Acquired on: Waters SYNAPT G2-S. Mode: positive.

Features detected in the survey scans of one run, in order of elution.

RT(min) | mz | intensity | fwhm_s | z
0.14 | 295.123 | 5.1e2 | 8 | -
0.16 | 170.126 | 4.2e2 | 13 | -
0.17 | 389.392 | 3.9e2 | 5 | -
0.17 | 710.194 | 3.0e2 | 11 | -
0.19 | 489.310 | 2.4e2 | 10 | -
0.21 | 571.588 | 3.3e2 | 26 | -
0.21 | 173.076 | 2.3e2 | 12 | -
0.23 | 306.301 | 2.7e2 | 21 | -
0.24 | 681.566 | 5.3e2 | 26 | -
0.24 | 488.496 | 4.4e2 | 16 | -
0.26 | 692.594 | 2.4e2 | 26 | -
0.26 | 360.080 | 2.4e2 | 11 | -
0.28 | 703.526 | 3.4e2 | 16 | -
0.28 | 512.406 | 2.6e2 | 18 | -
0.28 | 431.078 | 2.3e2 | 9 | -
0.32 | 402.213 | 2.5e2 | 26 | -
0.32 | 332.291 | 2.3e2 | 10 | -
0.34 | 503.098 | 5.2e2 | 27 | -
0.34 | 283.082 | 3.4e2 | 29 | -
0.34 | 523.591 | 2.3e2 | 16 | -
0.36 | 366.406 | 3.6e2 | 13 | -
0.36 | 305.041 | 3.4e2 | 21 | -
0.36 | 297.041 | 3.1e2 | 9 | -
0.36 | 224.087 | 2.5e2 | 30 | -
0.37 | 212.234 | 4.8e2 | 21 | -
0.37 | 403.405 | 2.9e2 | 18 | -
0.37 | 430.155 | 2.3e2 | 16 | -
0.43 | 424.196 | 3.4e2 | 14 | -
0.43 | 303.062 | 2.3e2 | 24 | -
0.43 | 321.127 | 2.3e2 | 23 | -
0.43 | 351.106 | 2.3e2 | 19 | -
0.44 | 230.148 | 2.7e2 | 16 | -
0.46 | 180.099 | 3.7e2 | 11 | -
0.46 | 310.163 | 2.7e2 | 18 | -
0.48 | 365.150 | 3.1e2 | 10 | -
0.48 | 261.124 | 2.3e2 | 15 | -
0.49 | 386.120 | 4.0e2 | 9 | -
0.49 | 489.047 | 2.8e2 | 28 | -
0.49 | 687.548 | 2.4e2 | 16 | -
0.51 | 691.579 | 4.2e2 | 9 | -
0.51 | 417.028 | 2.5e2 | 35 | -
0.53 | 502.488 | 3.4e2 | 23 | -
0.53 | 837.209 | 3.4e2 | 17 | -
0.53 | 494.193 | 2.5e2 | 29 | -
0.57 | 725.215 | 3.5e2 | 10 | -
0.57 | 408.353 | 2.8e2 | 19 | -
0.57 | 403.092 | 2.7e2 | 13 | -
0.57 | 208.093 | 2.7e2 | 28 | -
0.57 | 707.580 | 2.5e2 | 9 | -
0.57 | 489.308 | 2.2e2 | 21 | -
0.61 | 159.114 | 2.8e2 | 4 | -
0.61 | 494.188 | 2.6e2 | 11 | -
0.61 | 332.348 | 2.3e2 | 8 | -
0.63 | 119.084 | 3.9e2 | 6 | -
0.63 | 353.206 | 3.7e2 | 6 | -
0.63 | 403.105 | 3.3e2 | 6 | -
0.63 | 556.433 | 2.7e2 | 13 | -
0.63 | 135.078 | 2.7e2 | 14 | -
0.63 | 503.103 | 2.6e2 | 16 | -
0.63 | 374.371 | 2.2e2 | 6 | -
0.64 | 387.124 | 3.5e2 | 10 | -
0.64 | 615.441 | 2.8e2 | 13 | -
0.64 | 360.383 | 2.4e2 | 12 | -
0.66 | 614.169 | 4.8e2 | 16 | -
0.66 | 533.334 | 3.4e2 | 13 | -
0.66 | 307.125 | 2.9e2 | 5 | -
0.68 | 375.208 | 2.7e2 | 23 | -
0.68 | 512.407 | 2.7e2 | 11 | -
0.69 | 725.504 | 3.6e2 | 8 | -
0.69 | 681.482 | 3.0e2 | 8 | -
0.69 | 659.473 | 3.0e2 | 8 | -
0.69 | 644.485 | 2.6e2 | 11 | -
0.69 | 332.353 | 2.4e2 | 8 | -
0.71 | 792.654 | 4.6e2 | 5 | -
0.71 | 195.182 | 2.9e2 | 14 | -
0.71 | 679.431 | 2.3e2 | 13 | -
0.73 | 424.193 | 3.7e2 | 8 | -
0.73 | 413.259 | 3.1e2 | 8 | -
0.73 | 429.310 | 2.2e2 | 7 | -
0.75 | 133.021 | 2.9e2 | 12 | -
0.76 | 275.090 | 4.6e2 | 5 | -
0.76 | 420.233 | 3.5e2 | 12 | -
0.76 | 703.529 | 3.2e2 | 13 | -
0.76 | 305.038 | 2.6e2 | 10 | -
0.76 | 360.081 | 2.3e2 | 12 | -
0.78 | 687.552 | 5.3e2 | 4 | -
0.78 | 124.963 | 5.2e2 | 4 | -
0.78 | 173.075 | 4.5e2 | 4 | -
0.78 | 139.121 | 4.2e2 | 12 | -
0.78 | 364.137 | 4.1e2 | 10 | -
0.78 | 403.093 | 3.4e2 | 8 | -
0.78 | 323.189 | 3.1e2 | 10 | -
0.78 | 353.209 | 3.0e2 | 13 | -
0.78 | 261.073 | 2.9e2 | 30 | -
0.78 | 344.108 | 2.9e2 | 6 | -
0.78 | 148.084 | 2.7e2 | 13 | -
0.78 | 232.092 | 2.3e2 | 6 | -
0.80 | 541.411 | 3.9e2 | 4 | -
0.80 | 165.111 | 3.4e2 | 19 | -
0.80 | 300.210 | 3.1e2 | 9 | -
